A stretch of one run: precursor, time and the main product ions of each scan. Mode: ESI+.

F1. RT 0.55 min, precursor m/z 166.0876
+++ [> 30 %] at m/z 103.0561	120.0827.
++ [10–30 %] at m/z 121.0850.
+ [≤ 10 %] at m/z 104.0589.

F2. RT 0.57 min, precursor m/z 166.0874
+++ [> 30 %] at m/z 103.0561	120.0826.
++ [10–30 %] at m/z 121.0848.

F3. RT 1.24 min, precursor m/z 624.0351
+++ [> 30 %] at m/z 622.0286.
++ [10–30 %] at m/z 477.9881	540.0056.
+ [≤ 10 %] at m/z 558.0140.

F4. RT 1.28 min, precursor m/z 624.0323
+++ [> 30 %] at m/z 622.0276.
++ [10–30 %] at m/z 540.0049.
+ [≤ 10 %] at m/z 393.9702	477.9861	558.0156.

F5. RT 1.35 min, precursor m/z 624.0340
+++ [> 30 %] at m/z 622.0298.
++ [10–30 %] at m/z 540.0057.
+ [≤ 10 %] at m/z 393.9680	475.9931	477.9887	558.0131.

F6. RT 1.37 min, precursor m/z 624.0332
+++ [> 30 %] at m/z 622.0284.
++ [10–30 %] at m/z 540.0067.
+ [≤ 10 %] at m/z 393.9667	475.9923	477.9871	558.0142.

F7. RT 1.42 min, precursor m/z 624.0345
+++ [> 30 %] at m/z 622.0291.
++ [10–30 %] at m/z 540.0042.
+ [≤ 10 %] at m/z 413.9751	477.9882	558.0113.

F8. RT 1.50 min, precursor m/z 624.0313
+++ [> 30 %] at m/z 622.0295.
++ [10–30 %] at m/z 540.0073.
+ [≤ 10 %] at m/z 393.9670	455.9857	475.9901	477.9856	558.0137.

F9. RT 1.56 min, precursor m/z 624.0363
+++ [> 30 %] at m/z 622.0286.
++ [10–30 %] at m/z 540.0048.
+ [≤ 10 %] at m/z 393.9732	455.9828	475.9935	477.9875	558.0187	624.0331.

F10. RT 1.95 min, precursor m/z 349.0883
+++ [> 30 %] at m/z 349.0883.
+ [≤ 10 %] at m/z 147.0406	187.0357.

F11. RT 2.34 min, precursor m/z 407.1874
+++ [> 30 %] at m/z 407.1867.
++ [10–30 %] at m/z 124.0395	268.0840	349.1795.
+ [≤ 10 %] at m/z 106.0282	109.0287	125.0446	141.0537	177.0572	250.0719.

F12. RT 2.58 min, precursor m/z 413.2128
+++ [> 30 %] at m/z 413.2136.
++ [10–30 %] at m/z 147.0441.
+ [≤ 10 %] at m/z 203.0506	411.1906.

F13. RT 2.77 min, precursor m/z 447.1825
+++ [> 30 %] at m/z 447.1833.
++ [10–30 %] at m/z 275.1059.
+ [≤ 10 %] at m/z 131.0490	151.0363	213.0742	268.0775	329.0671	373.1434	431.0912.

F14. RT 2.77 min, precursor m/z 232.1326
+++ [> 30 %] at m/z 232.1322.
++ [10–30 %] at m/z 105.0345	110.0972.
+ [≤ 10 %] at m/z 91.0561	93.0718	94.0761	106.0367	111.0980	122.0618.

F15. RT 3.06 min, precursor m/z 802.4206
+++ [> 30 %] at m/z 144.1017	306.1538	802.4175.
++ [10–30 %] at m/z 288.1400	304.1379	307.1572.
+ [≤ 10 %] at m/z 105.0717	109.0287	113.0617	119.0882	121.1030	147.1171	151.0361	157.1012	159.1171	161.0917	161.1310	183.1178	187.1467	199.1090	220.0617	246.1299	270.1313	281.1859	289.1457	299.1963	305.1418	784.4156.

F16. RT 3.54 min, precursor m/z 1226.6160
+++ [> 30 %] at m/z 468.2070.
++ [10–30 %] at m/z 144.1019	450.1966	466.1901	469.2094	1226.6166.
+ [≤ 10 %] at m/z 129.0550	145.0501	306.1532	451.1991	470.2127.

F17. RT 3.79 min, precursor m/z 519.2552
+++ [> 30 %] at m/z 341.2056	519.2551.
+ [≤ 10 %] at m/z 177.0589	250.0653	339.1920	340.1932	342.2102.

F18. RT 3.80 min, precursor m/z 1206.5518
+++ [> 30 %] at m/z 124.0397	250.0700	268.0809	430.1321.
++ [10–30 %] at m/z 106.0302	232.0589	269.0865	431.1358	448.1423	449.1409	468.2049.
+ [≤ 10 %] at m/z 107.0854	125.0423	127.0393	129.0547	145.0480	177.0535	251.0714	271.2424	284.0840	286.0905	432.1356	450.1998.

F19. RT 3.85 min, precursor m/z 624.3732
+++ [> 30 %] at m/z 306.1536	622.0297	624.3710.
++ [10–30 %] at m/z 144.1022	304.1385	540.0062.
+ [≤ 10 %] at m/z 121.1014	149.1315	288.1410	307.1573	393.9693	457.9785	475.9893	477.9858	558.0160.

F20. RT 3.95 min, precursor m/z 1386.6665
+++ [> 30 %] at m/z 177.0542	305.1004	323.1113	468.2072.
++ [10–30 %] at m/z 144.1023	306.1033	306.1510	450.1954	466.1893	469.2093.
+ [≤ 10 %] at m/z 137.0601	145.0273	178.0575	231.0631	246.1322	247.0584	288.1433	324.1141	451.1982	470.2123	1386.6726.

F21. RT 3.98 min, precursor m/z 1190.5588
+++ [> 30 %] at m/z 250.0700	268.0802	430.1341.
++ [10–30 %] at m/z 106.0301	124.0395	269.0848	431.1361	448.1429.
+ [≤ 10 %] at m/z 109.0298	127.0394	129.0557	177.0538	232.0600	251.0750	252.0828	432.1395	449.1448.

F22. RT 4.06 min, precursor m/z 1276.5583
+++ [> 30 %] at m/z 250.0704	268.0798	516.1333	534.1439.
++ [10–30 %] at m/z 124.0404	269.0821	430.1344	472.1453	498.1213	517.1375	535.1439.
+ [≤ 10 %] at m/z 106.0307	109.0303	127.0399	161.1313	175.1484	177.0527	207.0640	215.1778	251.0715	252.0832	284.0745	286.0871	310.0917	352.0982	376.1019	431.1385	518.1347	536.1484.

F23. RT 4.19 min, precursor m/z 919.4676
+++ [> 30 %] at m/z 177.0538.
++ [10–30 %] at m/z 178.0579	305.1018	323.1112.
+ [≤ 10 %] at m/z 145.0279	231.0643.

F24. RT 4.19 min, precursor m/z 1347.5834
+++ [> 30 %] at m/z 177.0544	305.1012	323.1105.
++ [10–30 %] at m/z 178.0568	324.1172.
+ [≤ 10 %] at m/z 107.0844	137.0589	145.0285	231.0625	306.1041.

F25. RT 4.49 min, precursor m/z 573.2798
+++ [> 30 %] at m/z 137.0598	268.0803.
++ [10–30 %] at m/z 124.0395	269.0843	573.2772.
+ [≤ 10 %] at m/z 122.0366	127.0423	138.0618	250.0683	270.0865	306.2051.

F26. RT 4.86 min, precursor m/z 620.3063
+++ [> 30 %] at m/z 137.0610	151.0402	393.9699	477.9854	540.0014	558.0107.
++ [10–30 %] at m/z 247.9304	331.9536	351.9559	371.9649	413.9750	415.9716	455.9880	475.9892.

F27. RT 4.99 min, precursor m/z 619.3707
+++ [> 30 %] at m/z 316.1875	328.1875.
++ [10–30 %] at m/z 316.2824	329.1914.
+ [≤ 10 %] at m/z 137.0599	317.1898	317.2864	540.0064.

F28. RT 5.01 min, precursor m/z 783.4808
+++ [> 30 %] at m/z 137.0603	325.1792	325.6810	344.1519.
++ [10–30 %] at m/z 326.1823	362.1621.
+ [≤ 10 %] at m/z 138.0639	226.1115	345.1562	363.1649.

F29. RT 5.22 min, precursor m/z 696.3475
+++ [> 30 %] at m/z 261.2177	353.2676	358.1620	358.6643	537.3025.
++ [10–30 %] at m/z 121.0996	149.1309	196.1122	228.0563	277.1351	311.0582	335.2609	538.3033.

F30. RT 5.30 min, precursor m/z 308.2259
+++ [> 30 %] at m/z 137.0635	138.0642.
++ [10–30 %] at m/z 122.0377	172.1696.
+ [≤ 10 %] at m/z 184.1693.

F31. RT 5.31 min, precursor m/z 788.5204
+++ [> 30 %] at m/z 137.0605	327.1941	327.6964	364.1792.
++ [10–30 %] at m/z 328.1966	346.1681.
+ [≤ 10 %] at m/z 138.0638	347.1689	365.1823	382.1873.

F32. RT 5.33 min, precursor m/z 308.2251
+++ [> 30 %] at m/z 137.0628	138.0639.
++ [10–30 %] at m/z 122.0376	172.1698.

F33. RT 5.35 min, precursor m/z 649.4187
+++ [> 30 %] at m/z 330.2030	342.2034.
++ [10–30 %] at m/z 331.2062	343.2071.

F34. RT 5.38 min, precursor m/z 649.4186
+++ [> 30 %] at m/z 330.2027	342.2025.
++ [10–30 %] at m/z 331.2042	343.2063.

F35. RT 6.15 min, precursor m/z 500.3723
+++ [> 30 %] at m/z 137.0602	228.2679.
++ [10–30 %] at m/z 138.0642.
+ [≤ 10 %] at m/z 229.2693	364.3180.

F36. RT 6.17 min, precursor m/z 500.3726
+++ [> 30 %] at m/z 137.0607.
++ [10–30 %] at m/z 138.0643	228.2673.
+ [≤ 10 %] at m/z 229.2694	364.3213.

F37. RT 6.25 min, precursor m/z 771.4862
+++ [> 30 %] at m/z 771.4872.

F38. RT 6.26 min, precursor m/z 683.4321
+++ [> 30 %] at m/z 683.4347.
+ [≤ 10 %] at m/z 575.4936.

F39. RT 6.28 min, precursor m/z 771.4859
+++ [> 30 %] at m/z 771.4867.

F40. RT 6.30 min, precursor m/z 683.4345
+++ [> 30 %] at m/z 683.4343.
+ [≤ 10 %] at m/z 171.0563	199.0929	215.0912	597.3215.

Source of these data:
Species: Capsicum annuum
Instrument: maXis
Sample: method: maXis QTOF, C18, positive mode; material: fruit
Project: 3D Nightshade MaXis
